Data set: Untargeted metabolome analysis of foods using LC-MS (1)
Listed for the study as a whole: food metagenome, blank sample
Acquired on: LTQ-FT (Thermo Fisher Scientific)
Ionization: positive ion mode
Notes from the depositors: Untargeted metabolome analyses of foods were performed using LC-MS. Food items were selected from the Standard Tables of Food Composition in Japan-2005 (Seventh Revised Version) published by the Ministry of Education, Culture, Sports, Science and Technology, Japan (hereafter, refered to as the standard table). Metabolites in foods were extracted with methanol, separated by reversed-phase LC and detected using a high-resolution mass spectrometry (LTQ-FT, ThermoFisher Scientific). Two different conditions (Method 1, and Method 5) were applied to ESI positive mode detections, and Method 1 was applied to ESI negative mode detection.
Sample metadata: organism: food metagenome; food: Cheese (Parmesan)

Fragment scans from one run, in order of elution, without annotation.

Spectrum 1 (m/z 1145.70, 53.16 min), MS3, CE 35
Major | 933.6064 / 1032.6459 / 1127.6688
Minor | 520.4614 / 537.4120 / 602.4197 / 620.4543 / 638.5995 / 719.5155 / 725.7653 / 737.3358 / 751.3792 / 816.5404 / 820.4746 / 834.4911 / 838.5289 / 848.3962 / 850.5631 / 889.4080 / 915.4696 / 947.2594 / 1014.7739 / 1046.7854 / 1092.8842 / 1109.9039 / 1110.7681 / 1117.5903 / 1128.6340

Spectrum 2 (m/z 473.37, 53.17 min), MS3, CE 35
Major | 245.0707 / 360.3275 / 376.2909
Minor | 150.3099 / 195.0503 / 217.1527 / 233.2865 / 279.2615 / 313.6354 / 342.1739 / 386.4071 / 404.3308 / 427.3809 / 455.3310

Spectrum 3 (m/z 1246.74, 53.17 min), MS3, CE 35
Major | 1218.7383
Minor | 551.4319 / 791.7335 / 853.6749 / 862.6287 / 890.3883 / 943.6428 / 1000.6663 / 1119.8058 / 1131.8046 / 1146.5674 / 1147.8353 / 1202.7771 / 1228.9744 / 1229.8680

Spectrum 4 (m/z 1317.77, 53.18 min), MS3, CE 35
Major | 1289.9276
Minor | 635.6241 / 689.0353 / 707.0345 / 853.5439 / 926.3864 / 933.8285 / 1000.7290 / 1113.7701 / 1119.8330 / 1157.3186 / 1213.7233 / 1218.6670 / 1230.7568 / 1245.7402 / 1246.9120 / 1256.8157 / 1265.6045 / 1273.9255 / 1280.5396 / 1282.8464 / 1300.8995

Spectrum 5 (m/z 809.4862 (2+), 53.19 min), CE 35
Major | 473.3235 / 1046.6311 / 1145.6454
Minor | 455.5452 / 462.7314 / 535.4514 / 536.3577 / 646.6747 / 676.1792 / 691.2919 / 713.0472 / 726.3516 / 739.9700 / 744.0159 / 794.8954 / 911.1747 / 922.5098 / 933.9731 / 949.4570 / 968.4420 / 969.5408 / 1001.3932 / 1028.4451 / 1033.3873 / 1082.3450 / 1111.1807 / 1127.6650 / 1297.7762

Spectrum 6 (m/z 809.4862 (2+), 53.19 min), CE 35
Major | 473.3363 / 1145.6658
Minor | 342.1774 / 572.4671 / 743.8803 / 751.5045 / 1046.6312 / 1127.6520 / 1146.7012

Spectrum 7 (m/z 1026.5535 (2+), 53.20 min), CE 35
Major | 735.3845 / 806.4569 / 1246.8533 / 1317.8219 / 1907.4012 / 1953.5409 / 1964.6985 / 1969.7997 / 1973.3644 / 1984.6801 / 1987.8600 / 1988.9747 / 1990.5978 / 1995.1591
Minor | 1147.6454 / 1561.9398 / 1880.8274 / 1919.2350 / 1926.9144 / 1931.5197 / 1939.1954 / 1957.7455 / 1967.9965 / 1972.0095 / 1975.2976 / 1982.9247 / 1989.7079 / 1999.0002

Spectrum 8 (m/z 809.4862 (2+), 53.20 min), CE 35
Major | 473.3589 / 1145.6808 / 1146.6699
Minor | 474.3895 / 572.3868 / 573.4744 / 650.5161 / 671.5362 / 744.1154 / 751.4743 / 867.6315 / 947.5257 / 968.5684 / 1046.5759 / 1047.6726 / 1127.7202 / 1128.7876

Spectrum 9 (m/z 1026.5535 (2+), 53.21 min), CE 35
Major | 735.3987 / 736.4583 / 806.4406 / 807.4860 / 944.4347 / 1246.7805 / 1247.7335 / 1317.7518 / 1318.8547 / 1561.9357 / 1562.9863 / 1980.3967
Minor | 491.2870 / 570.2791 / 905.5789 / 1147.7209 / 1148.6735 / 1248.7888 / 1319.9421 / 1356.8990 / 1960.1047 / 1968.2263 / 1970.0242 / 1981.4357 / 1983.0360 / 1986.1156 / 1988.4329 / 1992.5227

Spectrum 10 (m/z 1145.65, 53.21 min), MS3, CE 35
Major | 337.5156 / 737.5878 / 933.2932 / 1117.6992 / 1127.3223
Minor | 607.0955 / 776.7483 / 801.9464 / 1032.8265

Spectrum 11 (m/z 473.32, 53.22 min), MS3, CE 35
Major | 245.0353 / 342.2229 / 360.1445 / 464.9439

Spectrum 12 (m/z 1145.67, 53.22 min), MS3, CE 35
Major | 1032.6738 / 1127.6921
Minor | 391.4721 / 537.4364 / 594.5684 / 620.4702 / 638.4724 / 707.5740 / 737.5128 / 751.6127 / 802.6613 / 816.6571 / 820.4915 / 834.6215 / 838.6133 / 850.4878 / 915.6488 / 916.6095 / 931.7150 / 933.6577 / 949.6628 / 1014.8893 / 1046.7639 / 1101.0496 / 1101.9365 / 1110.3367 / 1117.7690 / 1128.7119

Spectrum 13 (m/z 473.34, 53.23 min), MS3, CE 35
Major | 245.0783 / 279.1497 / 342.2461 / 360.3120 / 376.2102
Minor | 167.1922 / 195.0477 / 217.1142 / 314.0779 / 358.2229 / 386.4900 / 404.4788 / 427.3947 / 455.1396 / 455.7404

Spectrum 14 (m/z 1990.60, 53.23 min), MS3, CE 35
Major | 1933.6985 / 1937.4116 / 1971.7019 / 1981.8650 / 1989.0886
Minor | 1888.4104 / 1890.7883 / 1899.6892 / 1901.9417 / 1922.7117 / 1929.1633 / 1930.1116 / 1941.8015 / 1944.3354 / 1950.3115 / 1954.4397 / 1956.3523 / 1958.0320 / 1962.0518 / 1967.3201 / 1968.6248 / 1977.8931 / 1978.9009 / 1980.0256 / 1983.3887 / 1984.2805 / 1985.0569 / 1985.8638

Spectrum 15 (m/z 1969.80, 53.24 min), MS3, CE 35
Major | 1855.7400 / 1905.8083 / 1915.1995 / 1919.9246 / 1923.6738 / 1925.3860 / 1927.9890 / 1929.4697 / 1957.1428 / 1960.2947 / 1961.1943 / 1967.4348
Minor | 1814.8535 / 1858.8850 / 1896.5671 / 1912.1570 / 1932.1116 / 1936.3289 / 1938.0530 / 1946.5259 / 1949.4553 / 1953.7825 / 1958.3850 / 1962.1248 / 1962.7849 / 1963.6599 / 1965.0647 / 1966.0513

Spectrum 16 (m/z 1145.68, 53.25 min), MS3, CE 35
Major | 1032.7380 / 1127.6770
Minor | 409.2222 / 508.3891 / 537.4131 / 594.5364 / 620.4564 / 638.5847 / 719.5021 / 806.6739 / 816.6178 / 820.2230 / 834.5579 / 838.4536 / 850.6660 / 905.4989 / 915.5785 / 933.6138 / 947.6913 / 949.6290 / 1014.4662 / 1046.5804 / 1099.6285 / 1101.6659 / 1109.5653 / 1110.8132 / 1117.8748 / 1128.7567

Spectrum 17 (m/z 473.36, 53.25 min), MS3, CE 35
Major | 245.1125 / 279.1612 / 342.2739 / 360.2106 / 376.3255
Minor | 195.0739 / 217.1168 / 233.1671 / 261.0307 / 263.2292 / 343.1397 / 358.2956 / 361.3825 / 377.3903 / 386.3903 / 427.4024 / 455.2098

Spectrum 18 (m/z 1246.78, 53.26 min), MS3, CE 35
Major | 1147.7906 / 1218.8557
Minor | 353.6388 / 474.4398 / 718.7271 / 853.5823 / 862.4749 / 890.5988 / 1019.6960 / 1119.8191 / 1131.9813 / 1147.0415 / 1186.7271 / 1211.8721 / 1218.2323 / 1229.2590 / 1229.9695

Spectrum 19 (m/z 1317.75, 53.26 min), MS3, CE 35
Major | 1289.8391
Minor | 504.3123 / 611.3163 / 697.5055 / 699.5344 / 835.4042 / 853.8517 / 857.7053 / 925.6235 / 944.6613 / 961.7651 / 972.9500 / 1009.4471 / 1105.5835 / 1116.7878 / 1147.8906 / 1170.6881 / 1201.6604 / 1205.1479 / 1219.0803 / 1230.7832 / 1246.2454 / 1255.5625 / 1256.3236 / 1274.1022 / 1300.1393 / 1300.8997

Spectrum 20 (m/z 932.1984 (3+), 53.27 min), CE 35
Major | 822.4081 / 851.0466 / 893.1953 / 898.6553 / 1027.1071 / 1094.8726 / 1151.7557 / 1177.6655 / 1282.7993 / 1994.1077 / 1995.7074 / 1996.5880
Minor | 632.9713 / 730.8606 / 742.4495 / 765.9511 / 855.4616 / 914.5233 / 948.9771 / 1077.5757 / 1334.6073 / 1530.7438 / 1643.8260 / 1969.4729 / 1970.5510 / 1973.9928 / 1980.0826 / 1987.9156

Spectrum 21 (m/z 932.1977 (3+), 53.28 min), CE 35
Major | 822.4224 / 893.3240 / 1027.2725 / 1177.8489 / 1282.9791
Minor | 441.3669 / 633.0963 / 731.0782 / 742.3787 / 765.8952 / 823.0574 / 850.8629 / 851.4921 / 855.5887 / 898.6964 / 914.5761 / 949.0613 / 1055.6353 / 1077.3325 / 1094.7823 / 1151.7966 / 1334.6119 / 1643.7581 / 1700.8351 / 1918.0917 / 1929.9436 / 1941.3718 / 1994.8816

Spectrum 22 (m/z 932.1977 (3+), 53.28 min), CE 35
Major | 893.2880 / 1027.2083 / 1177.5994 / 1282.7642 / 1901.3806 / 1910.4362 / 1912.4495 / 1913.5608 / 1930.5380 / 1933.9016 / 1956.9843 / 1966.0670 / 1976.3810 / 1980.4159 / 1981.5657 / 1983.6827 / 1989.2750 / 1990.3915 / 1995.3143 / 1996.1149 / 1997.5642
Minor | 1847.0457 / 1897.1184 / 1900.3348 / 1940.4806 / 1955.7406 / 1973.0730 / 1978.4518

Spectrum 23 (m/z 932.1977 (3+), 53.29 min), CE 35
Major | 822.6186 / 893.3892 / 1027.3630 / 1178.0522 / 1283.3341
Minor | 548.1177 / 633.0526 / 730.9255 / 742.4183 / 766.1152 / 851.1014 / 855.7088 / 898.7470 / 914.3957 / 949.1824 / 1094.7803 / 1151.7944 / 1152.7653 / 1282.6477 / 1334.5896 / 1335.6761 / 1643.7742 / 1700.7574 / 1962.6018 / 1971.2629 / 1974.9513 / 1982.5553 / 1996.7615

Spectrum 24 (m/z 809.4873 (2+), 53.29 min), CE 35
Major | 287.3340 / 387.9252 / 565.3049 / 580.6542 / 594.5496 / 644.5366 / 683.4655 / 706.6484 / 737.7114 / 765.5829 / 781.4231 / 791.8622 / 1145.7352 / 1148.3469 / 1575.5378
Minor | 486.1709 / 583.4550 / 1583.0800

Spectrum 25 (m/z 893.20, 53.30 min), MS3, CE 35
Major | 560.4946 / 625.4907 / 753.6625 / 765.7877 / 785.3605 / 787.0754 / 817.8644 / 822.5090 / 839.9411 / 846.0459 / 851.0079 / 855.5621 / 864.6691
Minor | 362.8148 / 488.3354 / 512.4614 / 668.4781 / 672.8342 / 748.9382 / 749.5549 / 761.5309 / 776.0212 / 781.3998 / 783.5123 / 794.5259 / 818.6850 / 849.5661 / 857.6343

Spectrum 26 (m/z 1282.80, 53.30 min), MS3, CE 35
Major | 454.8944 / 601.2216 / 711.3363 / 872.6223 / 905.8743 / 959.6675 / 995.3326 / 1016.0345 / 1052.3667 / 1073.0676 / 1091.0382 / 1111.8550 / 1120.3574 / 1124.7288 / 1128.0519 / 1132.2086 / 1137.3079 / 1144.5636 / 1149.9354 / 1177.7603 / 1203.7366 / 1218.6089 / 1226.3628 / 1248.6979 / 1259.9182 / 1262.6317
Minor | 881.3523 / 921.7305

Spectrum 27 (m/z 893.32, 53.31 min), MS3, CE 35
Major | 489.3093 / 769.3961 / 801.1923 / 817.9983 / 822.4390 / 855.5630
Minor | 455.0349 / 512.2051 / 559.3669 / 567.1216 / 574.7778 / 624.3919 / 625.4498 / 654.4891 / 668.2888 / 672.2399 / 744.5079 / 751.9037 / 757.1315 / 768.0855 / 781.4544 / 813.3629 / 823.2515 / 836.9832 / 849.3958 / 851.1577 / 859.0510 / 864.8666

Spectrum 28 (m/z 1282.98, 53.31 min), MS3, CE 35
Major | 680.2923 / 898.4783 / 943.5759 / 945.2886 / 1016.1653 / 1020.7526 / 1064.1201 / 1069.7633 / 1077.1907 / 1103.3998 / 1120.1982 / 1121.9200 / 1128.1846 / 1137.2876 / 1151.5703 / 1168.6425 / 1170.7905 / 1177.6431 / 1184.9395 / 1201.2112 / 1203.2595 / 1217.3818 / 1226.3584 / 1230.6357 / 1234.3052 / 1260.2552 / 1261.1636 / 1265.0981

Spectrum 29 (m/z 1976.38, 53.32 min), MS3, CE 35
Major | 1925.1389 / 1940.0056 / 1953.1052 / 1959.3853 / 1963.4275 / 1970.4421
Minor | 1804.8318 / 1847.3679 / 1883.8696 / 1896.0452 / 1914.0632 / 1922.0115 / 1927.5149 / 1929.7009 / 1938.3391 / 1941.7605 / 1942.7722 / 1949.8123 / 1951.1746 / 1952.4470 / 1954.6838 / 1958.0476 / 1960.2830 / 1961.0725 / 1965.9846 / 1967.1079 / 1972.2397 / 1973.5305

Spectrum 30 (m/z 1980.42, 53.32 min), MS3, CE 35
Major | 1914.9246 / 1928.2576 / 1936.5872 / 1956.7429 / 1972.4348 / 1973.5625 / 1978.4592
Minor | 1782.4456 / 1831.5569 / 1846.6570 / 1876.8069 / 1900.1404 / 1909.5410 / 1921.5522 / 1933.0540 / 1935.8665 / 1941.4001 / 1949.0662 / 1950.1450 / 1951.1875 / 1954.5659 / 1955.1924 / 1959.0813 / 1961.1184 / 1962.2585 / 1968.6777 / 1969.9978 / 1971.2876

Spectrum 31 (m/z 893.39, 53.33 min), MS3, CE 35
Major | 625.6142 / 668.0715 / 672.5547 / 817.8019 / 822.4708 / 850.9446 / 855.9186 / 864.6334
Minor | 353.7124 / 461.3737 / 489.3935 / 555.0888 / 624.6012 / 654.4080 / 680.4543 / 711.6450 / 736.8541 / 756.9688 / 765.9000 / 769.8846 / 782.9690 / 786.0683 / 801.3506 / 842.8830 / 846.2127 / 847.5148 / 858.2464 / 880.7213

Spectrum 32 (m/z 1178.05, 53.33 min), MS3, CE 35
Major | 736.6472 / 893.2727 / 974.2095 / 982.9757 / 1015.3848 / 1048.9514 / 1096.3004 / 1112.3892 / 1113.5203 / 1121.1554 / 1139.8329 / 1151.4370 / 1163.8014
Minor | 534.4702 / 900.8246 / 911.2513 / 1007.8877 / 1014.3483 / 1026.1652 / 1043.2146 / 1054.7148 / 1056.3726 / 1070.8245 / 1098.8004 / 1103.6763 / 1152.2117 / 1156.4536 / 1160.6492

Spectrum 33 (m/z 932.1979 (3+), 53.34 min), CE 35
Major | 822.3591 / 893.1545 / 898.6209 / 1027.0502 / 1151.7737 / 1177.6400 / 1282.7408 / 1981.0150 / 1998.5515
Minor | 548.0082 / 742.3932 / 765.8248 / 850.9157 / 855.4522 / 948.8992 / 1094.7969 / 1334.6012 / 1530.7185 / 1643.8733 / 1700.8971 / 1895.1135 / 1950.3800 / 1952.5194 / 1966.2606 / 1976.6222 / 1985.4452 / 1995.8346 / 1999.2921

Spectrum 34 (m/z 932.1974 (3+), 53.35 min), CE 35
Major | 822.5308 / 893.3217 / 1027.2754 / 1177.8815 / 1282.9620
Minor | 441.4118 / 547.9243 / 576.4830 / 731.3325 / 742.5359 / 766.0859 / 850.8552 / 855.6130 / 898.6448 / 949.2149 / 1055.4578 / 1077.5377 / 1094.8080 / 1151.7808 / 1152.9087 / 1205.7278 / 1284.0929 / 1334.6041 / 1700.8041 / 1912.5377 / 1981.0930 / 1990.2284 / 1993.2333

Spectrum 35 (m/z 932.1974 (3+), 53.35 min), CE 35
Major | 1905.3146 / 1926.4094 / 1959.7091 / 1962.1068 / 1972.1316 / 1973.3528 / 1982.5680 / 1989.9520 / 1991.1394 / 1995.1254
Minor | 1889.1066 / 1903.7916 / 1904.4436 / 1914.7670 / 1917.8844 / 1924.8420 / 1943.5992 / 1944.6097 / 1947.7548 / 1949.8834 / 1951.5636 / 1961.0999 / 1976.8326 / 1984.1818 / 1986.4130 / 1987.6041 / 1991.8148 / 1994.3860

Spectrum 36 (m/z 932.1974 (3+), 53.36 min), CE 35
Major | 893.4390 / 1027.0984 / 1027.7081 / 1177.6726 / 1178.3926 / 1282.6990 / 1283.3236
Minor | 441.2774 / 731.1202 / 742.5009 / 765.8582 / 822.3853 / 822.9880 / 850.9113 / 851.5114 / 855.6896 / 894.5020 / 898.6376 / 949.1069 / 1094.8175 / 1151.7588 / 1152.8091 / 1334.6515 / 1643.6293 / 1966.3708 / 1967.3621 / 1970.8121 / 1992.5729

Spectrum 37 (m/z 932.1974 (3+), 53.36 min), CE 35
Major | 893.7345 / 1027.4692 / 1178.0791 / 1178.7601 / 1283.5813
Minor | 576.6753 / 742.4351 / 766.1900 / 822.6526 / 823.4567 / 850.8853 / 851.4937 / 855.9045 / 898.7426 / 899.7077 / 949.2181 / 1028.2098 / 1094.7568 / 1095.8152 / 1151.7634 / 1152.7959 / 1701.8153 / 1962.8746 / 1973.5382 / 1986.4862 / 1987.8956 / 1992.2115 / 1998.5291

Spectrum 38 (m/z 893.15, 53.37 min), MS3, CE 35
Major | 310.2390 / 432.8888 / 517.9667 / 616.0821 / 672.5239 / 716.2001 / 766.7350 / 783.4792 / 785.1967 / 817.8967 / 822.6251 / 849.3267 / 851.1005 / 855.5021 / 864.4949 / 882.3547
Minor | 324.0801 / 418.6782 / 484.4676 / 498.5609 / 624.2693 / 625.4538 / 667.9848 / 688.4302 / 700.7364 / 723.2392 / 765.9299 / 872.6218

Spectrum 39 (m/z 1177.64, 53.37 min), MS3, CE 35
Major | 686.3724 / 719.5009 / 827.2166 / 842.4868 / 955.6052 / 958.5065 / 960.6279 / 961.7151 / 966.0104 / 967.6937 / 980.9762 / 994.5720 / 1015.5790 / 1023.1028 / 1052.8622 / 1060.6868 / 1068.7046 / 1102.5868 / 1103.7783 / 1106.7042 / 1113.7424 / 1121.0464 / 1165.9395
Minor | 410.4773 / 423.9752 / 946.5251 / 1151.6255 / 1158.7272

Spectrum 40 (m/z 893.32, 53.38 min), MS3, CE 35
Major | 763.5551 / 765.9114 / 781.7601 / 822.4994 / 849.5237 / 850.9359 / 855.4412 / 864.6479
Minor | 461.1725 / 517.9839 / 541.1025 / 615.9524 / 667.8519 / 668.5193 / 672.6592 / 683.4053 / 700.5375 / 711.4645 / 719.8676 / 730.1541 / 753.7873 / 779.7640 / 785.3750 / 801.4461 / 813.3570 / 823.3865 / 826.0944 / 856.1549

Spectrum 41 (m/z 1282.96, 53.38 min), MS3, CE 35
Major | 563.2908 / 668.6796 / 670.3394 / 736.3395 / 783.5353 / 914.9934 / 957.7878 / 995.3600 / 1020.8855 / 1022.6732 / 1053.7136 / 1077.5603 / 1105.7902 / 1136.0934 / 1162.3594 / 1166.1177 / 1177.6233 / 1184.8499 / 1196.8022 / 1201.0862 / 1205.3905 / 1217.1104 / 1218.2997 / 1227.0811 / 1230.8717 / 1260.8596 / 1265.0259 / 1270.5782

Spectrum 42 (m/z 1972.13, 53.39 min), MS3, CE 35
Major | 1892.4561 / 1944.9910 / 1956.4583 / 1965.1484
Minor | 1831.7983 / 1872.0281 / 1876.9678 / 1880.0930 / 1881.8474 / 1883.3022 / 1888.4727 / 1889.5547 / 1899.7278 / 1924.1519 / 1928.1260 / 1935.7170 / 1939.0950 / 1942.3279 / 1943.9382 / 1952.8640 / 1954.0044 / 1955.6504 / 1957.4241 / 1958.9568 / 1961.3521 / 1963.7668 / 1968.9324 / 1970.3074

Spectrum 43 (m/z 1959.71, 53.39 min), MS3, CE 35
Major | 1756.1743 / 1815.6887 / 1820.7273 / 1825.0833 / 1882.4089 / 1886.4485 / 1887.2881 / 1896.1267 / 1900.9495 / 1903.1438 / 1914.4080 / 1915.1108 / 1920.6096 / 1927.3110 / 1929.2952 / 1932.3997 / 1935.9905 / 1937.0256 / 1938.9194 / 1941.6470 / 1943.3521 / 1949.5925 / 1950.3879 / 1951.2874 / 1954.6606 / 1955.7915 / 1956.5283 / 1957.5435

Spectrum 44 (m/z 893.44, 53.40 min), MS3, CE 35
Major | 489.3621 / 616.0698 / 672.4450 / 765.7209 / 766.3922 / 781.5453 / 785.5007 / 787.2510 / 818.0954 / 822.4261 / 836.7253 / 851.0612 / 855.7910
Minor | 444.3523 / 512.5493 / 620.6850 / 624.3127 / 668.5314 / 751.6861 / 756.7798 / 770.0297 / 792.4175 / 796.0609 / 801.6987 / 806.8277 / 825.9637 / 844.3934 / 864.6646

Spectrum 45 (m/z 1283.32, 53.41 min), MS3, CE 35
Major | 549.5934 / 684.0777 / 720.7424 / 784.6222 / 794.5126 / 946.6301 / 974.8885 / 977.5193 / 1020.7158 / 1072.7504 / 1098.9347 / 1099.8905 / 1103.8750 / 1112.5869 / 1124.6760 / 1128.7832 / 1147.2932 / 1149.6218 / 1167.8184 / 1176.4282 / 1185.0256 / 1211.9910 / 1217.4734 / 1226.8577 / 1230.8303 / 1239.9508 / 1252.7667 / 1265.6202

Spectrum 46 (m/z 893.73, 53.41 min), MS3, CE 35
Major | 489.8474 / 616.1478 / 625.5843 / 768.9317 / 801.6395 / 808.8931 / 822.8438 / 849.6437 / 851.5929 / 855.9026 / 860.2880 / 865.8378
Minor | 277.1357 / 355.2924 / 475.9390 / 504.6246 / 512.9122 / 517.7603 / 518.7843 / 553.5703 / 618.0031 / 626.4686 / 670.9395 / 689.0878 / 766.4252 / 767.0328 / 777.5458 / 793.9664

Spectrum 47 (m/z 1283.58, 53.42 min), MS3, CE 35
Major | 751.7726 / 864.6311 / 887.9554 / 1001.9065 / 1011.5452 / 1035.3169 / 1073.0190 / 1074.0847 / 1075.1382 / 1091.2788 / 1127.8708 / 1128.6068 / 1154.8628 / 1166.4634 / 1177.7034 / 1184.4835 / 1185.4860 / 1201.4663 / 1217.6469 / 1219.2646 / 1226.1597 / 1230.5117 / 1260.9879 / 1265.4946 / 1266.3340 / 1269.1438 / 1270.0316
Minor | 847.4239

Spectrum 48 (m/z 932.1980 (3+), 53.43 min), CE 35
Major | 822.4002 / 850.9070 / 855.5328 / 893.1867 / 1027.0546 / 1177.6674 / 1282.7557 / 1950.5490
Minor | 547.9530 / 730.9756 / 742.5290 / 765.9327 / 898.6874 / 914.5772 / 948.9213 / 1034.6577 / 1077.6527 / 1094.8719 / 1151.8761 / 1205.7209 / 1334.7052 / 1530.5914 / 1643.6039 / 1700.7306 / 1957.9264 / 1967.8733 / 1984.4540 / 1985.6375

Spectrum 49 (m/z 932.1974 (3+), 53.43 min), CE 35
Major | 822.6331 / 893.3035 / 1027.2699 / 1177.8577 / 1282.9396 / 1883.3132 / 1964.7828 / 1995.8446
Minor | 576.5302 / 742.4464 / 765.8591 / 851.1393 / 855.6090 / 883.9260 / 894.1363 / 898.6851 / 914.4869 / 1077.5103 / 1094.7554 / 1151.7983 / 1334.6301 / 1643.8173 / 1928.5867 / 1935.1101 / 1958.5717 / 1975.5184 / 1988.1649 / 1998.6176

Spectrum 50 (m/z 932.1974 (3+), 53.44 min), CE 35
Major | 1919.2855 / 1932.1398 / 1940.7777 / 1944.2994 / 1960.2106 / 1969.3729 / 1974.6471 / 1976.6544 / 1988.6672 / 1992.8461
Minor | 1875.4821 / 1905.1687 / 1915.6708 / 1918.0402 / 1923.0912 / 1928.0560 / 1938.0074 / 1947.6638 / 1955.8254 / 1964.9996 / 1972.5056 / 1975.6189 / 1984.3937 / 1986.5101 / 1990.0699 / 1994.5305 / 1997.5090 / 1999.0802

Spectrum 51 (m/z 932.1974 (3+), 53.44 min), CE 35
Major | 822.6191 / 851.1511 / 893.4721 / 1027.4020 / 1177.6824 / 1178.3076 / 1282.7567 / 1283.4103
Minor | 547.8688 / 730.9973 / 742.4050 / 855.8662 / 894.7794 / 898.6939 / 899.7272 / 914.4858 / 949.6108 / 1094.7883 / 1095.8228 / 1151.7987 / 1152.8984 / 1334.5519 / 1335.6776 / 1700.9099 / 1928.2708 / 1970.3827 / 1985.6920 / 1995.6029
